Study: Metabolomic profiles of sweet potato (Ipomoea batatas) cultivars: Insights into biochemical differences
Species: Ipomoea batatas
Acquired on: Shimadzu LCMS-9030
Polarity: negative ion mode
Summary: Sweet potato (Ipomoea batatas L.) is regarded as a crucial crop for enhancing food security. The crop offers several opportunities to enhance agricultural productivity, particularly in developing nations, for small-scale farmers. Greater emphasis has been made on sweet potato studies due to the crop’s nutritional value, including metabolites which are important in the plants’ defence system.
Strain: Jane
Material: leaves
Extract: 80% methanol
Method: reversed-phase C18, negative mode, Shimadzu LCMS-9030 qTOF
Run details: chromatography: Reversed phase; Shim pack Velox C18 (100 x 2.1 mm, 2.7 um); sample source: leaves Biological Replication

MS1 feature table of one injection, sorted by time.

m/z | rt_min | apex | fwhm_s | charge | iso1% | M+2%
549.1011 | 4.07 | 1.3e3 | 5 | - | - | -
563.3077 | 4.07 | 1.2e3 | 20 | - | - | -
413.1128 | 4.07 | 4.0e3 | 4 | 1 | 21 | -
578.1974 | 4.07 | 3.6e3 | 5 | - | - | -
451.1636 | 4.07 | 3.1e3 | 9 | 1 | 26 | -
547.1932 | 4.07 | 1.6e3 | 2 | - | - | -
673.2387 | 4.07 | 1.3e3 | 4 | - | - | -
959.2292 | 4.07 | 1.2e3 | 3 | - | - | -
291.1270 | 4.07 | 1.1e3 | 4 | - | - | -
445.1874 | 4.08 | 4.5e3 | 4 | 1 | 34 | -
419.2291 | 4.08 | 2.5e3 | 5 | - | - | -
523.1817 | 4.08 | 1.6e3 | 5 | - | - | -
193.1476 | 4.08 | 1.3e3 | 12 | - | - | -
785.2276 | 4.08 | 2.8e3 | 5 | - | - | -
551.1820 | 4.08 | 2.0e3 | 4 | - | - | -
661.1649 | 4.08 | 1.6e3 | 4 | - | - | -
633.2205 | 4.08 | 1.4e3 | 14 | - | - | -
639.1374 | 4.08 | 1.2e3 | 8 | - | - | -
779.3235 | 4.08 | 1.1e3 | 4 | - | - | -
429.1727 | 4.09 | 3.6e3 | 6 | - | - | -
589.2500 | 4.09 | 3.4e3 | 5 | 1 | 31 | -
763.1528 | 4.09 | 2.7e3 | 8 | - | - | -
451.0887 | 4.09 | 2.5e3 | 5 | - | - | -
639.1768 | 4.09 | 2.4e3 | 5 | 1 | 48 | -
437.1459 | 4.09 | 1.7e3 | 5 | - | - | -
585.1837 | 4.09 | 1.5e3 | 4 | - | - | -
441.1773 | 4.09 | 1.4e3 | 10 | - | - | -
691.1685 | 4.09 | 1.2e3 | 7 | - | - | -
623.1423 | 4.09 | 4.2e3 | 5 | 1 | 44 | -
869.2134 | 4.09 | 2.0e3 | 3 | - | - | -
859.3053 | 4.09 | 1.4e3 | 6 | - | - | -
563.1291 | 4.09 | 1.3e3 | 5 | - | - | -
511.0900 | 4.09 | 1.2e3 | 15 | - | - | -
610.2173 | 4.09 | 1.2e3 | 8 | - | - | -
731.1293 | 4.09 | 1.2e3 | 10 | - | - | -
915.3872 | 4.09 | 3.4e3 | 4 | 1 | 53 | -
945.2492 | 4.09 | 1.9e3 | 2 | - | - | -
565.1962 | 4.09 | 1.9e3 | 5 | - | - | -
457.2092 | 4.09 | 1.4e3 | 6 | - | - | -
923.3557 | 4.09 | 1.4e3 | 3 | - | - | -
927.2579 | 4.09 | 1.3e3 | 5 | - | - | -
811.1928 | 4.09 | 1.2e3 | 2 | - | - | -
635.2358 | 4.10 | 3.6e3 | 8 | 1 | 38 | -
545.1884 | 4.10 | 2.7e3 | 2 | - | - | -
975.2607 | 4.10 | 1.5e3 | 5 | - | - | -
491.0874 | 4.10 | 1.4e3 | 5 | - | - | -
764.1577 | 4.10 | 1.4e3 | 8 | - | - | -
707.3154 | 4.10 | 1.2e3 | 3 | - | - | -
913.3729 | 4.10 | 2.8e3 | 3 | 1 | 53 | -
740.1771 | 4.10 | 1.5e3 | 2 | - | - | -
675.1944 | 4.10 | 1.5e3 | 5 | - | - | -
867.3287 | 4.10 | 1.1e3 | 4 | - | - | -
769.1992 | 4.10 | 1.1e3 | 6 | - | - | -
813.2286 | 4.11 | 2.1e3 | 5 | 1 | 46 | -
411.1323 | 4.11 | 1.6e3 | 11 | - | - | -
961.2461 | 4.11 | 1.3e3 | 3 | - | - | -
917.3999 | 4.11 | 1.2e3 | 4 | - | - | -
767.1945 | 4.11 | 3.8e3 | 2 | - | - | -
547.2766 | 4.11 | 2.4e3 | 5 | - | - | -
533.1297 | 4.11 | 1.7e3 | 9 | - | - | -
163.0760 | 4.11 | 1.6e3 | 4 | - | - | -
511.1842 | 4.11 | 1.3e3 | 5 | - | - | -
479.1169 | 4.11 | 1.2e3 | 6 | - | - | -
367.1405 | 4.11 | 3.2e3 | 5 | - | - | -
501.1405 | 4.11 | 2.2e3 | 5 | 1 | 48 | -
541.0998 | 4.11 | 2.2e3 | 5 | - | - | -
847.3085 | 4.11 | 2.1e3 | 4 | 1 | 47 | -
509.1068 | 4.11 | 2.1e3 | 4 | - | - | -
291.0909 | 4.11 | 1.2e3 | 4 | - | - | -
519.1884 | 4.12 | 3.7e3 | 6 | 1 | 35 | -
871.3600 | 4.12 | 2.3e3 | 4 | - | - | -
845.2505 | 4.12 | 2.0e3 | 4 | 1 | 55 | -
399.1667 | 4.12 | 1.6e3 | 5 | - | - | -
493.1108 | 4.12 | 1.4e3 | 5 | - | - | -
929.2165 | 4.12 | 1.4e3 | 12 | - | - | -
603.4338 | 4.12 | 1.4e3 | 2 | - | - | -
638.2538 | 4.12 | 1.1e3 | 6 | - | - | -
794.1683 | 4.12 | 1.1e3 | 6 | - | - | -
536.1867 | 4.12 | 1.4e3 | 6 | - | - | -
647.2020 | 4.12 | 1.3e3 | 9 | - | - | -
277.0752 | 4.12 | 1.1e3 | 5 | - | - | -
515.2527 | 4.13 | 4.2e3 | 4 | 1 | 23 | -
606.1803 | 4.13 | 4.1e3 | 5 | 1 | 31 | -
935.4377 | 4.13 | 1.8e3 | 5 | 1 | 62 | -
601.1928 | 4.13 | 1.3e3 | 5 | - | - | -
609.1410 | 4.13 | 1.2e3 | 6 | - | - | -
547.1861 | 4.13 | 1.2e3 | 7 | - | - | -
622.2047 | 4.13 | 1.2e3 | 5 | - | - | -
555.2092 | 4.13 | 1.5e3 | 8 | - | - | -
431.1930 | 4.13 | 1.4e3 | 9 | - | - | -
531.1513 | 4.13 | 1.3e3 | 6 | - | - | -
603.7246 | 4.13 | 1.1e3 | 2 | - | - | -
869.3464 | 4.13 | 3.5e3 | 4 | 1 | 48 | -
745.1462 | 4.13 | 2.6e3 | 6 | - | - | -
823.5575 | 4.13 | 1.9e3 | 4 | - | - | -
845.3816 | 4.13 | 1.5e3 | 6 | 1 | 44 | -
410.1551 | 4.13 | 1.1e3 | 5 | - | - | -
625.1574 | 4.14 | 2.5e3 | 6 | - | - | -
411.1657 | 4.14 | 1.7e3 | 5 | - | - | -
594.2789 | 4.14 | 1.7e3 | 6 | - | - | -
535.1826 | 4.14 | 3.5e3 | 6 | - | - | -
637.2505 | 4.14 | 2.9e3 | 7 | - | - | -
309.1018 | 4.14 | 2.6e3 | 4 | - | - | -
604.3042 | 4.14 | 2.4e3 | 5 | - | - | -
687.1951 | 4.14 | 1.8e3 | 5 | - | - | -
333.1094 | 4.14 | 1.4e3 | 4 | - | - | -
639.2291 | 4.14 | 1.2e3 | 3 | - | - | -
521.1655 | 4.14 | 1.2e3 | 2 | - | - | -
595.2787 | 4.15 | 2.9e3 | 15 | 1 | 34 | -
263.1292 | 4.15 | 2.5e3 | 4 | - | - | -
604.0182 | 4.15 | 1.8e3 | 3 | - | - | -
621.3114 | 4.15 | 1.8e3 | 6 | - | - | -
897.1927 | 4.15 | 1.2e3 | 9 | - | - | -
549.2926 | 4.15 | 1.2e3 | 5 | - | - | -
605.3161 | 4.15 | 2.3e3 | 7 | 1 | 53 | -
420.1955 | 4.15 | 2.1e3 | 6 | - | - | -
441.2140 | 4.15 | 1.5e3 | 8 | - | - | -
711.2314 | 4.15 | 1.3e3 | 6 | - | - | -
841.2000 | 4.15 | 1.1e3 | 20 | - | - | -
469.2196 | 4.15 | 1.6e3 | 4 | - | - | -
515.2544 | 4.16 | 2.8e3 | 4 | - | - | -
433.2446 | 4.16 | 1.6e3 | 9 | - | - | -
701.1239 | 4.16 | 1.2e3 | 2 | - | - | -
728.2525 | 4.16 | 1.2e3 | 2 | - | - | -
637.2878 | 4.16 | 3.3e3 | 11 | 1 | 42 | -
567.2102 | 4.16 | 1.8e3 | 8 | 1 | 45 | -
301.0845 | 4.16 | 1.6e3 | 4 | - | - | -
913.1890 | 4.16 | 1.4e3 | 17 | - | - | -
523.2208 | 4.16 | 1.3e3 | 3 | - | - | -
839.1859 | 4.16 | 1.2e3 | 8 | - | - | -
725.3413 | 4.17 | 2.2e3 | 9 | - | - | -
765.1591 | 4.17 | 2.0e3 | 12 | - | - | -
945.5978 | 4.17 | 1.8e3 | 3 | - | - | -
481.1729 | 4.17 | 1.7e3 | 7 | - | - | -
767.2141 | 4.17 | 1.6e3 | 2 | - | - | -
667.3108 | 4.17 | 1.6e3 | 3 | - | - | -
377.1820 | 4.17 | 1.6e3 | 5 | - | - | -
453.1437 | 4.17 | 1.2e3 | 5 | - | - | -
416.2016 | 4.17 | 1.2e3 | 4 | - | - | -
418.1909 | 4.17 | 3.8e3 | 5 | - | - | -
370.0658 | 4.17 | 1.9e3 | 5 | - | - | -
537.1989 | 4.17 | 1.5e3 | 5 | - | - | -
800.2859 | 4.17 | 1.3e3 | 6 | - | - | -
468.0925 | 4.17 | 1.2e3 | 4 | - | - | -
368.0538 | 4.17 | 1.1e3 | 5 | - | - | -
459.1876 | 4.17 | 2.8e3 | 4 | 1 | 40 | -
480.2540 | 4.17 | 2.3e3 | 8 | - | - | -
563.1219 | 4.17 | 1.3e3 | 6 | - | - | -
551.2129 | 4.17 | 1.3e3 | 10 | - | - | -
830.3018 | 4.17 | 1.2e3 | 3 | - | - | -
415.1979 | 4.18 | 3.5e3 | 5 | - | - | -
557.1919 | 4.18 | 3.2e3 | 5 | 1 | 31 | -
604.2140 | 4.18 | 2.3e3 | 6 | - | - | -
673.3079 | 4.18 | 1.5e3 | 4 | - | - | -
596.3082 | 4.18 | 1.4e3 | 3 | - | - | -
870.2107 | 4.18 | 1.3e3 | 3 | - | - | -
727.3527 | 4.18 | 1.2e3 | 6 | - | - | -
603.2992 | 4.18 | 3.6e3 | 15 | - | - | -
557.1937 | 4.18 | 3.2e3 | 2 | 1 | 31 | -
607.2986 | 4.18 | 1.9e3 | 11 | - | - | -
831.3094 | 4.18 | 1.5e3 | 3 | - | - | -
501.2008 | 4.18 | 1.2e3 | 5 | - | - | -
775.4722 | 4.19 | 1.4e3 | 4 | - | - | -
423.1693 | 4.19 | 3.1e3 | 5 | - | - | -
757.2398 | 4.19 | 1.7e3 | 4 | - | - | -
767.1810 | 4.19 | 1.3e3 | 1 | - | - | -
425.1476 | 4.19 | 1.2e3 | 11 | - | - | -
835.3443 | 4.19 | 1.8e3 | 4 | - | - | -
692.3164 | 4.19 | 1.7e3 | 5 | - | - | -
711.3966 | 4.19 | 1.3e3 | 5 | - | - | -
789.2630 | 4.20 | 1.4e3 | 4 | 1 | 59 | -
726.5119 | 4.20 | 1.4e3 | 4 | - | - | -
389.2548 | 4.20 | 1.4e3 | 8 | - | - | -
749.2684 | 4.20 | 1.3e3 | 6 | - | - | -
805.3276 | 4.20 | 1.1e3 | 3 | - | - | -
469.0545 | 4.20 | 2.7e3 | 10 | - | - | -
887.4514 | 4.20 | 1.8e3 | 5 | 1 | 45 | -
565.1368 | 4.20 | 1.5e3 | 6 | - | - | -
561.2904 | 4.20 | 1.1e3 | 4 | - | - | -
605.2241 | 4.20 | 3.0e3 | 6 | 1 | 36 | -
343.0825 | 4.20 | 2.4e3 | 5 | - | - | -
619.2033 | 4.20 | 2.0e3 | 6 | 1 | 52 | -
887.2050 | 4.20 | 1.6e3 | 13 | 1 | 51 | -
725.1720 | 4.20 | 1.4e3 | 6 | - | - | -
713.2461 | 4.21 | 2.6e3 | 7 | 1 | 38 | -
459.2608 | 4.21 | 2.2e3 | 9 | 1 | 33 | -
841.2944 | 4.21 | 1.7e3 | 12 | - | - | -
741.2396 | 4.21 | 1.3e3 | 5 | - | - | -
514.1766 | 4.21 | 1.3e3 | 5 | - | - | -
755.2920 | 4.21 | 1.2e3 | 3 | - | - | -
312.1206 | 4.21 | 3.4e3 | 4 | - | - | -
453.0600 | 4.21 | 2.4e3 | 11 | - | - | -
386.0970 | 4.21 | 2.4e3 | 4 | - | - | -
799.2828 | 4.21 | 2.3e3 | 8 | - | - | -
734.2982 | 4.21 | 1.5e3 | 6 | - | - | -
515.2490 | 4.22 | 3.1e3 | 6 | - | - | -
875.3356 | 4.22 | 2.4e3 | 9 | - | - | -
531.2272 | 4.22 | 1.3e3 | 4 | - | - | -
989.6239 | 4.22 | 1.2e3 | 3 | - | - | -
689.2917 | 4.22 | 1.1e3 | 3 | - | - | -
